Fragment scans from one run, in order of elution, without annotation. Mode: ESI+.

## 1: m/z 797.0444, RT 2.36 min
mass=797.0401;height=34
mass=546.3534;height=100
mass=524.3724;height=77
mass=506.3602;height=6
mass=487.2805;height=18
mass=184.0728;height=5
mass=104.1076;height=3

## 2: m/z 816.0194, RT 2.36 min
mass=816.0203;height=43
mass=562.3663;height=4
mass=562.3270;height=100
mass=546.3502;height=34
mass=524.3689;height=2
mass=503.2503;height=14
mass=487.2780;height=13
mass=104.1076;height=7

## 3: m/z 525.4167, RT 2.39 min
mass=523.7066;height=7
mass=507.3650;height=100
mass=448.2919;height=6
mass=342.3095;height=11
mass=341.3058;height=3
mass=259.1133;height=2
mass=258.1108;height=5
mass=185.0763;height=46
mass=184.0731;height=94
mass=166.0631;height=4
mass=125.0000;height=11
mass=105.1112;height=11
mass=104.1077;height=29
mass=86.0981;height=6

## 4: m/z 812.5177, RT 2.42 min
mass=812.5134;height=100
mass=809.9097;height=3
mass=577.2924;height=5
mass=562.3337;height=2
mass=547.3632;height=3
mass=546.3521;height=2
mass=530.3800;height=12
mass=525.3492;height=3
mass=524.3735;height=15
mass=506.3691;height=3
mass=506.3494;height=1
mass=184.0818;height=1
mass=184.0700;height=3
mass=104.1085;height=3

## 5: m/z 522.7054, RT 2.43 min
mass=506.3637;height=15
mass=505.2501;height=5
mass=504.3518;height=7
mass=501.3125;height=7
mass=492.3047;height=5
mass=492.2932;height=9
mass=491.7951;height=9
mass=477.2332;height=5
mass=460.2245;height=7
mass=459.2202;height=6
mass=379.0775;height=5
mass=184.0731;height=38
mass=104.1071;height=10
mass=88.1137;height=100

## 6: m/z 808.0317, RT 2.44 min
mass=808.0354;height=33
mass=546.3560;height=100
mass=487.2815;height=26
mass=104.1087;height=3

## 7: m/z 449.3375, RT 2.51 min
mass=414.2992;height=3
mass=393.0890;height=3
mass=391.2163;height=3
mass=389.1741;height=17
mass=366.2121;height=42
mass=306.1598;height=9
mass=293.2494;height=3
mass=279.1189;height=14
mass=88.1155;height=8
mass=59.0624;height=100

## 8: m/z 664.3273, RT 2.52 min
mass=664.3283;height=100
mass=662.2891;height=3
mass=647.4230;height=3
mass=621.4167;height=4
mass=604.3455;height=3
mass=604.3152;height=5
mass=604.2935;height=4
mass=602.2325;height=2
mass=577.4352;height=2
mass=446.1584;height=33
mass=386.1367;height=3
mass=317.1432;height=12
mass=219.1786;height=11
mass=184.0728;height=21

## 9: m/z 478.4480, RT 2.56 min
mass=478.4477;height=100
mass=88.1133;height=87

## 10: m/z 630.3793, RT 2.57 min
mass=630.3808;height=100
mass=600.3143;height=3
mass=531.2758;height=65
mass=411.1784;height=4
mass=397.2013;height=8
mass=307.1170;height=3
mass=268.2998;height=1
mass=263.1295;height=5
mass=235.1472;height=1
mass=133.0652;height=3
mass=119.0862;height=14
mass=100.1132;height=8

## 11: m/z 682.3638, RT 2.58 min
mass=682.3649;height=100
mass=637.3082;height=23
mass=581.2434;height=11
mass=525.1811;height=3
mass=393.0878;height=1

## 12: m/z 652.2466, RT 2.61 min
mass=637.3073;height=3
mass=635.3307;height=4
mass=635.2896;height=100
mass=592.2513;height=3
mass=579.2220;height=8
mass=361.1579;height=2
mass=184.0759;height=11

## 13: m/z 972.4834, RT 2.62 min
mass=972.4811;height=27
mass=654.3330;height=33
mass=637.3056;height=100
mass=581.2431;height=18
mass=525.1783;height=3

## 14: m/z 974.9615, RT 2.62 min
mass=974.9616;height=86
mass=966.4446;height=5
mass=659.2892;height=79
mass=656.3362;height=3
mass=655.3470;height=3
mass=654.3307;height=25
mass=640.3149;height=5
mass=639.3147;height=7
mass=638.3095;height=10
mass=637.3063;height=100
mass=581.2432;height=17
mass=525.1788;height=2

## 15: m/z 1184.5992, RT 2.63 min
mass=1184.6047;height=46
mass=654.3353;height=3
mass=637.3068;height=8
mass=548.3022;height=11
mass=531.2760;height=100
mass=411.1819;height=3
mass=397.2007;height=6
mass=307.1197;height=2
mass=119.0856;height=3

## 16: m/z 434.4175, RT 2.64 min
mass=434.4206;height=65
mass=417.2130;height=20
mass=399.2820;height=6
mass=314.2155;height=6
mass=135.0799;height=3
mass=100.1119;height=6
mass=88.1133;height=100

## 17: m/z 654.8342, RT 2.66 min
mass=654.8321;height=3
mass=638.3127;height=37
mass=637.3067;height=100
mass=582.2491;height=12
mass=581.2444;height=56
mass=526.1858;height=3
mass=525.1823;height=17
mass=469.1197;height=4
mass=393.0874;height=5
mass=337.0248;height=5

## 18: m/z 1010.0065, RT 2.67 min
mass=1010.0018;height=65
mass=980.0012;height=3
mass=726.4125;height=4
mass=725.4142;height=2
mass=724.4113;height=49
mass=660.2851;height=6
mass=659.2896;height=100
mass=639.3159;height=4
mass=638.2908;height=4
mass=637.3095;height=4
mass=88.1125;height=5

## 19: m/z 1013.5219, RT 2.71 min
mass=1013.5153;height=72
mass=952.4725;height=5
mass=951.3011;height=5
mass=893.2498;height=78
mass=858.3657;height=4
mass=848.3980;height=18
mass=660.3282;height=12
mass=660.2938;height=16
mass=659.2907;height=37
mass=637.3147;height=19
mass=377.3228;height=58
mass=377.2922;height=9
mass=377.2045;height=3
mass=376.3202;height=100

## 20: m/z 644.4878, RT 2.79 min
mass=627.4995;height=23
mass=609.4429;height=9
mass=584.3176;height=13
mass=562.3835;height=7
mass=541.2231;height=11
mass=531.2742;height=89
mass=459.2818;height=100
mass=263.1239;height=12
mass=177.1130;height=21
mass=133.0861;height=26
mass=119.0880;height=21
mass=114.0939;height=13
mass=114.0668;height=21
mass=89.0587;height=13

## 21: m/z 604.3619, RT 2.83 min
mass=604.3626;height=100
mass=546.3516;height=8
mass=544.2816;height=4
mass=544.2555;height=1
mass=531.2740;height=11
mass=487.2827;height=3
mass=449.2325;height=1
mass=399.2348;height=1
mass=397.2013;height=1
mass=263.1288;height=2
mass=133.0629;height=1
mass=119.0871;height=2
mass=88.1130;height=3
mass=74.0982;height=19

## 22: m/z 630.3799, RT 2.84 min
mass=630.3812;height=100
mass=531.2761;height=59
mass=411.1825;height=4
mass=397.2015;height=7
mass=307.1189;height=2
mass=263.1285;height=5
mass=235.1482;height=1
mass=133.0648;height=3
mass=119.0860;height=12
mass=100.1132;height=18
mass=83.0866;height=1

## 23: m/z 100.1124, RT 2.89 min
mass=100.1138;height=83
mass=83.0872;height=80
mass=58.0676;height=4
mass=55.0574;height=100
mass=53.0413;height=6

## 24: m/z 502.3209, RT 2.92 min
mass=502.3183;height=100
mass=485.2424;height=7
mass=442.0001;height=2
mass=440.0195;height=1
mass=414.2664;height=1
mass=370.3572;height=3
mass=351.1942;height=4
mass=321.9629;height=2
mass=309.2075;height=1
mass=303.1436;height=4
mass=100.1139;height=2
mass=89.0600;height=1
mass=88.1127;height=33
mass=88.0744;height=1

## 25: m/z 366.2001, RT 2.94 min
mass=366.1958;height=28
mass=349.2896;height=10
mass=324.2024;height=5
mass=282.1916;height=5
mass=279.0936;height=100
mass=246.0991;height=6
mass=201.0451;height=17
mass=127.0862;height=2
mass=88.1136;height=49

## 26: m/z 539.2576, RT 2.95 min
mass=539.2574;height=100
mass=521.3689;height=3
mass=483.1880;height=14
mass=483.1579;height=2
mass=481.2002;height=4
mass=253.1228;height=6
mass=231.0794;height=6
mass=185.0778;height=3
mass=184.0754;height=6
mass=175.0141;height=5
mass=159.0806;height=25
mass=144.0562;height=2
mass=131.0843;height=5
mass=107.0509;height=6

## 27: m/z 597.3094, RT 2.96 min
mass=597.3088;height=100
mass=562.4873;height=4
mass=544.3831;height=2
mass=537.2817;height=27
mass=535.1357;height=2
mass=455.1329;height=18
mass=404.3614;height=12
mass=403.3520;height=5
mass=403.2024;height=6
mass=269.1351;height=2
mass=219.1739;height=5
mass=165.0878;height=2
mass=123.0460;height=2
mass=59.0631;height=7

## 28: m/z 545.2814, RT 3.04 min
mass=545.2829;height=51
mass=439.2054;height=2
mass=435.1703;height=100
mass=425.3170;height=2
mass=397.2038;height=3
mass=379.1098;height=14
mass=229.0021;height=38
mass=183.0419;height=16
mass=165.0322;height=4
mass=144.9458;height=3

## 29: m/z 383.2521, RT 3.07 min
mass=383.2541;height=32
mass=341.2385;height=2
mass=323.2265;height=100

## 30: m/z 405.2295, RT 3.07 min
mass=405.2307;height=100
mass=345.2163;height=13
mass=327.9521;height=1
mass=327.2802;height=2
mass=327.2394;height=2
mass=89.0607;height=1

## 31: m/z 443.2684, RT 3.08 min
mass=443.2691;height=15
mass=383.2812;height=7
mass=383.2493;height=15
mass=323.2265;height=100
mass=309.2105;height=13

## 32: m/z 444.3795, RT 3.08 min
mass=384.2882;height=6
mass=384.2533;height=14
mass=342.2397;height=2
mass=324.2287;height=100
mass=323.2271;height=27
mass=310.2128;height=8
mass=309.2072;height=3
mass=100.1131;height=6

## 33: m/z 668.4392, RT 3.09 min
mass=666.3768;height=3
mass=650.5126;height=5
mass=626.5232;height=3
mass=608.5017;height=100
mass=607.5046;height=5
mass=384.2516;height=13
mass=383.2481;height=9
mass=368.2924;height=3
mass=324.2294;height=41
mass=323.2272;height=58
mass=310.2123;height=44
mass=309.2105;height=57

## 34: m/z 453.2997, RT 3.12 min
mass=453.3039;height=60
mass=435.2892;height=93
mass=411.1670;height=2
mass=368.2916;height=7
mass=327.2901;height=100
mass=165.0298;height=6
mass=127.0156;height=7

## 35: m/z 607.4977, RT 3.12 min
mass=607.4973;height=83
mass=323.2267;height=100

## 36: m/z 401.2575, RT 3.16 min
mass=383.2794;height=28
mass=383.2260;height=3
mass=343.2066;height=12
mass=341.2098;height=3
mass=341.1563;height=27
mass=341.0974;height=76
mass=323.2282;height=100
mass=312.2982;height=91
mass=156.9762;height=2
mass=139.0789;height=6
mass=89.1100;height=6

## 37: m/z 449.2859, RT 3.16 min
mass=449.2882;height=41
mass=417.1655;height=7
mass=389.2584;height=33
mass=367.2827;height=100
mass=315.2317;height=8
mass=243.0185;height=26
mass=197.0598;height=4
mass=179.0479;height=3
mass=149.0344;height=4
mass=147.0218;height=8
mass=117.0112;height=11
mass=104.9921;height=8
mass=83.0472;height=3
mass=59.0625;height=35

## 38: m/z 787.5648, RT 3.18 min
mass=787.5634;height=100
mass=727.5443;height=36
mass=667.5214;height=7
mass=653.5033;height=10
mass=635.4900;height=8
mass=503.1919;height=2
mass=443.2697;height=81
mass=401.2599;height=5
mass=383.2486;height=8
mass=309.2098;height=20
mass=184.0726;height=3

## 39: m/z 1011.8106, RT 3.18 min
mass=1011.8121;height=100
mass=727.5404;height=12
mass=667.5184;height=79
mass=653.5031;height=2
mass=635.4902;height=2
mass=401.2554;height=2
mass=309.2101;height=4

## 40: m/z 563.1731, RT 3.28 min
mass=563.1736;height=100
mass=546.3323;height=2
mass=533.1570;height=19
mass=531.4526;height=1
mass=503.3047;height=2
mass=481.2196;height=1
mass=478.1562;height=1
mass=417.1494;height=1
mass=413.2601;height=1
mass=323.2287;height=2
mass=293.0222;height=1
mass=281.0345;height=2
mass=117.0108;height=12
mass=88.1145;height=1

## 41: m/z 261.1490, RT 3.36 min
mass=160.0360;height=42
mass=159.0365;height=18
mass=158.9941;height=12
mass=142.0331;height=11
mass=141.0468;height=25
mass=141.0069;height=23
mass=140.9904;height=23
mass=140.9653;height=23
mass=99.9764;height=28
mass=98.9756;height=100
mass=59.0613;height=15

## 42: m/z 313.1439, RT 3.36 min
mass=313.1477;height=63
mass=296.2010;height=10
mass=296.1518;height=4
mass=205.0857;height=42
mass=192.9495;height=3
mass=149.0225;height=100
mass=123.0907;height=3
mass=121.0319;height=3
mass=91.0546;height=68
mass=65.0411;height=2

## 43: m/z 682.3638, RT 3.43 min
mass=682.3665;height=100
mass=665.3455;height=20
mass=637.3373;height=28
mass=620.2553;height=3
mass=609.2694;height=3
mass=581.2933;height=2
mass=581.2690;height=4
mass=531.2711;height=11
mass=397.2074;height=2
mass=397.1915;height=2
mass=279.1233;height=3
mass=237.1744;height=3
mass=133.0656;height=2
mass=59.0614;height=5

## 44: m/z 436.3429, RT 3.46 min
mass=436.3383;height=100
mass=419.3456;height=2
mass=391.2823;height=59
mass=279.1592;height=8
mass=261.1455;height=4
mass=167.0329;height=10
mass=149.0233;height=57
mass=121.0299;height=1
mass=113.1327;height=2
mass=71.0888;height=3
mass=57.0730;height=1

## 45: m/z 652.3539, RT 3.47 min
mass=652.3533;height=100
mass=635.5054;height=2
mass=592.2455;height=1
mass=367.2652;height=1
mass=262.1226;height=1
mass=261.1049;height=2
mass=88.1140;height=17

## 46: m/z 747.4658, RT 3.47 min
mass=747.4731;height=58
mass=730.4412;height=15
mass=674.3793;height=46
mass=618.3157;height=100
mass=600.3069;height=11
mass=562.2513;height=41
mass=506.1950;height=40
mass=456.2155;height=8
mass=438.2022;height=11
mass=382.1384;height=5
mass=294.1061;height=10
mass=276.0984;height=19
mass=219.1754;height=4
mass=177.0913;height=10

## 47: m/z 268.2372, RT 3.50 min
mass=268.2378;height=100
mass=251.1853;height=76
mass=226.1177;height=12
mass=209.1663;height=78
mass=191.1549;height=27
mass=185.1643;height=13
mass=152.1067;height=52
mass=149.0236;height=13
mass=143.1559;height=30
mass=139.0775;height=11
mass=126.0915;height=14
mass=88.1138;height=10
mass=84.0808;height=17
mass=59.0519;height=15

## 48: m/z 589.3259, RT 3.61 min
mass=589.3291;height=100
mass=572.4490;height=1
mass=571.3409;height=1
mass=554.4069;height=2
mass=533.1973;height=2
mass=529.2977;height=3
mass=529.1669;height=2
mass=468.9459;height=2
mass=467.2175;height=2
mass=413.2606;height=2
mass=384.3256;height=3
mass=315.1892;height=1
mass=199.1096;height=2
mass=59.0628;height=13

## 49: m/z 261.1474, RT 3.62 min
mass=201.0928;height=62
mass=141.0406;height=11
mass=140.9875;height=15
mass=140.0038;height=15
mass=99.9735;height=31
mass=98.9743;height=100
mass=96.9603;height=18
mass=82.9974;height=6

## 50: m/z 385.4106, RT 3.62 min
mass=385.4156;height=16
mass=368.2770;height=5
mass=367.3315;height=4
mass=324.3322;height=7
mass=109.1012;height=3
mass=102.1275;height=2
mass=88.1131;height=100
mass=88.0766;height=2
mass=59.0626;height=4

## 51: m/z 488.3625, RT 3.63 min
mass=488.3690;height=100
mass=473.3353;height=17
mass=471.3345;height=35
mass=471.3190;height=17
mass=453.3579;height=48
mass=428.3500;height=14
mass=323.2348;height=8
mass=323.2241;height=3
mass=191.0866;height=9
mass=121.0641;height=5
mass=97.0740;height=6
mass=88.1125;height=24

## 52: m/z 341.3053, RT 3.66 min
mass=341.3055;height=100
mass=285.2744;height=2
mass=281.0532;height=2
mass=265.0665;height=2
mass=247.0468;height=3
mass=229.0413;height=4
mass=221.0200;height=1
mass=209.0816;height=2
mass=181.0666;height=1
mass=165.0692;height=3
mass=102.1253;height=2
mass=91.0532;height=3
mass=88.1130;height=6
mass=71.0867;height=3

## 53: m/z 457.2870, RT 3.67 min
mass=457.2855;height=100
mass=422.3735;height=3
mass=401.2380;height=9
mass=401.2220;height=25
mass=397.2881;height=92
mass=397.2562;height=10
mass=359.9621;height=3
mass=337.2390;height=46
mass=323.2250;height=68
mass=289.0988;height=5
mass=285.1658;height=18
mass=173.0428;height=9
mass=155.0305;height=7
mass=88.1132;height=3

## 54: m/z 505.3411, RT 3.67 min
mass=505.3375;height=100
mass=496.8722;height=4
mass=463.2697;height=15
mass=408.3423;height=5
mass=133.0932;height=2
mass=115.0893;height=3
mass=114.0936;height=1
mass=59.0634;height=17

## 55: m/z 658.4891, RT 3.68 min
mass=658.4877;height=100
mass=656.3967;height=1
mass=622.2873;height=1
mass=459.2646;height=4
mass=459.2452;height=1
mass=221.1167;height=1
mass=177.0906;height=26
mass=133.0636;height=2

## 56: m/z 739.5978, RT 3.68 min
mass=739.5869;height=13
mass=679.4103;height=9
mass=679.3635;height=65
mass=679.2855;height=11
mass=619.3455;height=26
mass=559.3317;height=26
mass=539.3302;height=7
mass=531.3127;height=5
mass=485.3307;height=6
mass=413.2673;height=92
mass=381.2986;height=100
mass=275.0125;height=8
mass=89.1191;height=10
mass=88.1133;height=10

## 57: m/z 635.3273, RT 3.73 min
mass=635.3257;height=100
mass=579.2610;height=22
mass=523.2009;height=15
mass=467.1380;height=8
mass=361.0958;height=3
mass=335.1767;height=1
mass=305.0344;height=1
mass=279.1125;height=2
mass=271.2038;height=2
mass=241.1943;height=1
mass=223.0535;height=1
mass=219.1737;height=5
mass=215.1402;height=1
mass=163.1111;height=2

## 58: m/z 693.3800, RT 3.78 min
mass=693.3824;height=100
mass=633.3840;height=1
mass=633.3257;height=3
mass=633.2774;height=1
mass=633.1891;height=1
mass=633.1719;height=8
mass=573.2723;height=1
mass=513.2344;height=1
mass=426.3123;height=3
mass=425.3166;height=2
mass=358.3088;height=49
mass=357.1989;height=1
mass=302.0785;height=1
mass=59.0641;height=4

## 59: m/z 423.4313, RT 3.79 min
mass=423.4314;height=38
mass=405.3761;height=4
mass=392.2923;height=3
mass=327.3073;height=3
mass=324.3288;height=7
mass=302.9825;height=3
mass=214.9914;height=10
mass=154.9303;height=2
mass=150.0285;height=8
mass=149.0239;height=5
mass=88.1133;height=100
mass=88.0759;height=8

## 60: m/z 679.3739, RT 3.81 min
mass=679.3779;height=100
mass=619.3562;height=18
mass=619.1827;height=4
mass=618.1858;height=6
mass=559.3246;height=9
mass=559.1080;height=4
mass=531.3387;height=11
mass=497.3228;height=5
mass=443.3375;height=4
mass=443.3257;height=5
mass=351.2956;height=3
mass=275.0055;height=4
mass=214.9871;height=3
mass=158.9971;height=3

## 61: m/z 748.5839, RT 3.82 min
mass=748.5792;height=34
mass=413.2680;height=100
mass=358.3091;height=11

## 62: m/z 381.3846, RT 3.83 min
mass=381.3826;height=100
mass=364.3248;height=5
mass=364.3000;height=3
mass=336.3213;height=9
mass=321.0860;height=3
mass=319.3034;height=6
mass=294.1834;height=8
mass=280.0947;height=3
mass=260.9591;height=10
mass=216.9364;height=4
mass=195.1266;height=3
mass=172.9421;height=5
mass=154.9362;height=5
mass=102.1280;height=3

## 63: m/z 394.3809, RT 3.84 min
mass=394.3791;height=91
mass=377.3287;height=9
mass=281.1649;height=7
mass=229.9252;height=4
mass=195.1213;height=15
mass=169.0410;height=6
mass=168.0343;height=7
mass=167.0307;height=5
mass=152.0305;height=28
mass=151.0275;height=62
mass=150.0260;height=48
mass=149.0215;height=50
mass=88.1102;height=6
mass=59.0620;height=100

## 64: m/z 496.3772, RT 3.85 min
mass=478.3642;height=17
mass=478.3375;height=23
mass=461.3585;height=22
mass=453.3313;height=29
mass=435.3278;height=5
mass=419.3443;height=11
mass=414.2683;height=100
mass=413.2610;height=10
mass=283.1765;height=15
mass=184.0724;height=46
mass=153.0518;height=5
mass=104.1073;height=9
mass=102.1278;height=4
mass=88.1106;height=6

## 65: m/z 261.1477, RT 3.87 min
mass=243.1522;height=28
mass=201.0577;height=38
mass=177.0729;height=35
mass=160.0367;height=34
mass=159.0393;height=22
mass=141.0422;height=32
mass=140.0023;height=79
mass=139.0046;height=52
mass=99.9870;height=71
mass=99.9786;height=21
mass=98.9833;height=26
mass=98.9754;height=100
mass=82.9994;height=16
mass=54.9875;height=26

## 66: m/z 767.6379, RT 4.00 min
mass=767.6348;height=63
mass=750.6115;height=32
mass=483.3530;height=100
mass=291.2175;height=4
mass=233.1753;height=5
mass=175.1328;height=8
mass=117.0909;height=3

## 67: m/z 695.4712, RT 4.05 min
mass=695.4741;height=85
mass=678.4448;height=44
mass=635.2967;height=2
mass=622.3948;height=4
mass=622.3682;height=3
mass=580.5416;height=29
mass=460.2769;height=5
mass=413.2629;height=2
mass=242.1159;height=7
mass=224.1062;height=2
mass=219.1748;height=100
mass=203.1421;height=2

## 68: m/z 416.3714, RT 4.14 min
mass=416.3719;height=100
mass=399.3611;height=9
mass=399.3309;height=14
mass=399.3146;height=7
mass=399.2532;height=12
mass=399.1842;height=9
mass=381.3446;height=11
mass=381.3143;height=7
mass=299.1611;height=8
mass=133.0684;height=4
mass=120.0927;height=4
mass=119.0848;height=4
mass=102.1306;height=3
mass=88.1145;height=68

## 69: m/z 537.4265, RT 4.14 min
mass=537.4249;height=100
mass=477.3102;height=5
mass=477.2369;height=7
mass=477.2181;height=2
mass=477.1886;height=2
mass=433.3075;height=2
mass=433.2943;height=2
mass=417.2882;height=12
mass=375.2490;height=2
mass=341.0201;height=1
mass=282.0545;height=2
mass=281.0385;height=1
mass=149.0189;height=2
mass=59.0632;height=14

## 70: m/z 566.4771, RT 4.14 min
mass=566.4814;height=100
mass=548.3743;height=1
mass=506.3312;height=3
mass=479.3771;height=4
mass=465.2338;height=1
mass=419.3443;height=1
mass=369.3521;height=7
mass=219.1664;height=1
mass=88.1124;height=29

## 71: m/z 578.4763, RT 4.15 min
mass=578.4812;height=100
mass=561.4912;height=23
mass=561.4582;height=5
mass=543.4771;height=9
mass=520.3512;height=8
mass=518.2560;height=10
mass=479.3732;height=88
mass=461.3595;height=16
mass=419.3499;height=20
mass=414.2664;height=12
mass=391.3169;height=5
mass=307.2239;height=7
mass=279.2011;height=7
mass=100.1143;height=8

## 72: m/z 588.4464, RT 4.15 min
mass=588.4460;height=100
mass=571.4257;height=50
mass=528.1855;height=7
mass=459.2968;height=4
mass=441.3016;height=3
mass=414.2512;height=4
mass=393.3011;height=3
mass=383.3398;height=4
mass=383.3183;height=4
mass=313.2382;height=99
mass=201.1134;height=17
mass=198.1566;height=4
mass=198.1259;height=9
mass=129.0622;height=6

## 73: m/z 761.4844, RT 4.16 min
mass=761.4850;height=100
mass=744.4527;height=6
mass=701.5313;height=3
mass=688.3881;height=2
mass=219.1745;height=61
mass=203.1409;height=2
mass=184.0744;height=1
mass=179.1051;height=3

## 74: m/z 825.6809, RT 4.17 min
mass=825.6792;height=76
mass=808.6542;height=36
mass=541.3954;height=100
mass=349.2614;height=3
mass=291.2153;height=5
mass=233.1744;height=7
mass=175.1320;height=7
mass=117.0913;height=4

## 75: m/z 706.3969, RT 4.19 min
mass=706.4031;height=100
mass=689.4691;height=1
mass=646.1841;height=1
mass=646.1500;height=1
mass=644.3906;height=2
mass=413.2599;height=3
mass=184.0691;height=1
mass=88.1132;height=13

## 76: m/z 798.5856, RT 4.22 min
mass=798.5848;height=21
mass=408.3116;height=3
mass=391.2849;height=100
mass=279.1588;height=8
mass=261.1486;height=4
mass=167.0336;height=6
mass=149.0233;height=19

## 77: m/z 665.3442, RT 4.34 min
mass=665.3476;height=100
mass=648.4302;height=3
mass=607.4438;height=3
mass=545.2812;height=3
mass=531.2728;height=3
mass=531.2484;height=4
mass=411.1910;height=6
mass=411.1735;height=8
mass=307.1193;height=4
mass=279.1214;height=5
mass=237.1634;height=24
mass=235.1570;height=3
mass=133.0650;height=12
mass=119.0847;height=14

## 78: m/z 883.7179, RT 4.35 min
mass=883.7194;height=90
mass=866.6921;height=34
mass=599.4370;height=100
mass=407.2987;height=2
mass=349.2587;height=3
mass=291.2173;height=5
mass=233.1748;height=6
mass=175.1330;height=7
mass=117.0909;height=3

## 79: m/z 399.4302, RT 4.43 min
mass=399.4306;height=13
mass=382.3465;height=3
mass=381.3161;height=4
mass=381.3002;height=3
mass=339.3455;height=100
mass=338.9760;height=3
mass=338.9622;height=8
mass=338.3445;height=15
mass=322.3210;height=13
mass=304.3108;height=5
mass=299.1601;height=32
mass=199.0738;height=23
mass=88.1126;height=31
mass=57.0737;height=3

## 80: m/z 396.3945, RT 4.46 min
mass=396.3947;height=65
mass=351.3394;height=3
mass=338.3409;height=13
mass=59.0631;height=100

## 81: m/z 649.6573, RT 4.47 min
mass=649.6578;height=30
mass=614.4726;height=39
mass=562.4049;height=100
mass=338.3741;height=12
mass=338.3416;height=92
mass=312.3239;height=90
mass=312.2628;height=4
mass=312.1887;height=11
mass=184.0742;height=4
mass=88.1141;height=23

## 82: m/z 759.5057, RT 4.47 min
mass=759.5074;height=100
mass=742.4875;height=25
mass=742.4673;height=4
mass=741.5063;height=3
mass=422.3433;height=3
mass=422.3190;height=14
mass=421.3290;height=30
mass=420.9682;height=4
mass=420.3442;height=5
mass=219.1736;height=89
mass=203.1471;height=4
mass=185.0742;height=5
mass=184.0732;height=32
mass=177.1266;height=23

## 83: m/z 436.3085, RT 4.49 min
mass=419.3086;height=2
mass=419.1667;height=4
mass=394.3008;height=2
mass=391.2843;height=47
mass=376.2892;height=100
mass=374.2717;height=12
mass=279.1591;height=8
mass=261.1500;height=4
mass=167.0341;height=7
mass=149.0237;height=45
mass=113.1323;height=2
mass=98.9755;height=3
mass=71.0869;height=2

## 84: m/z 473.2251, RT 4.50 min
mass=473.2215;height=55
mass=417.1588;height=100
mass=413.2666;height=22
mass=361.1887;height=2
mass=361.0988;height=9
mass=305.0338;height=5
mass=229.0013;height=4
mass=210.9919;height=2
mass=165.0321;height=4
mass=147.1152;height=3
mass=147.0200;height=9

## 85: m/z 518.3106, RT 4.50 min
mass=518.3128;height=100
mass=458.2986;height=16
mass=458.2786;height=4
mass=416.2796;height=3
mass=398.2774;height=2
mass=360.3232;height=73
mass=180.9787;height=9
mass=100.1167;height=3

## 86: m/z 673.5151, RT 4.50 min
mass=336.2354;height=6
mass=336.1338;height=18
mass=336.1198;height=7
mass=335.1284;height=16
mass=283.2168;height=5
mass=184.0955;height=4
mass=184.0745;height=100
mass=124.9961;height=2

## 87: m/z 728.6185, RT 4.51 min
mass=728.6160;height=7
mass=391.2854;height=100
mass=279.1593;height=13
mass=261.1496;height=4
mass=167.0337;height=11
mass=149.0231;height=39
mass=113.1335;height=3

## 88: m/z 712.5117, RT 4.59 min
mass=712.5148;height=100
mass=694.3714;height=2
mass=654.4097;height=1
mass=643.2715;height=1
mass=621.3121;height=4
mass=509.1996;height=1
mass=89.1171;height=2
mass=88.1131;height=13

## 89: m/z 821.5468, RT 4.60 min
mass=804.5221;height=26
mass=786.5059;height=100
mass=761.3693;height=10
mass=697.3540;height=8
mass=638.4721;height=10
mass=603.3281;height=12
mass=602.3139;height=7
mass=568.3396;height=58
mass=430.2496;height=7
mass=384.1502;height=8
mass=350.1727;height=57
mass=219.1756;height=34
mass=201.1627;height=26
mass=200.2373;height=12

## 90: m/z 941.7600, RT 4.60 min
mass=941.7626;height=100
mass=924.7305;height=24
mass=657.4773;height=93
mass=643.2982;height=3
mass=407.3071;height=3
mass=349.2565;height=2
mass=291.2142;height=4
mass=233.1740;height=4
mass=175.1317;height=6
mass=117.0912;height=4

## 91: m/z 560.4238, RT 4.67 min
mass=560.4229;height=100
mass=542.9302;height=3
mass=165.0905;height=4
mass=88.1139;height=16

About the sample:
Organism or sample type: Rattus norvegicus
Study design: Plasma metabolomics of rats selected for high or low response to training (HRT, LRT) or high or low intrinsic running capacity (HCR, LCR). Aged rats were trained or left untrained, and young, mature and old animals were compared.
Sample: material: plasma; method: RP LC-QTOF; treatment: untrained control; time: 14 week of age; sex: Male; strain: high capacity runner (HCR)
Data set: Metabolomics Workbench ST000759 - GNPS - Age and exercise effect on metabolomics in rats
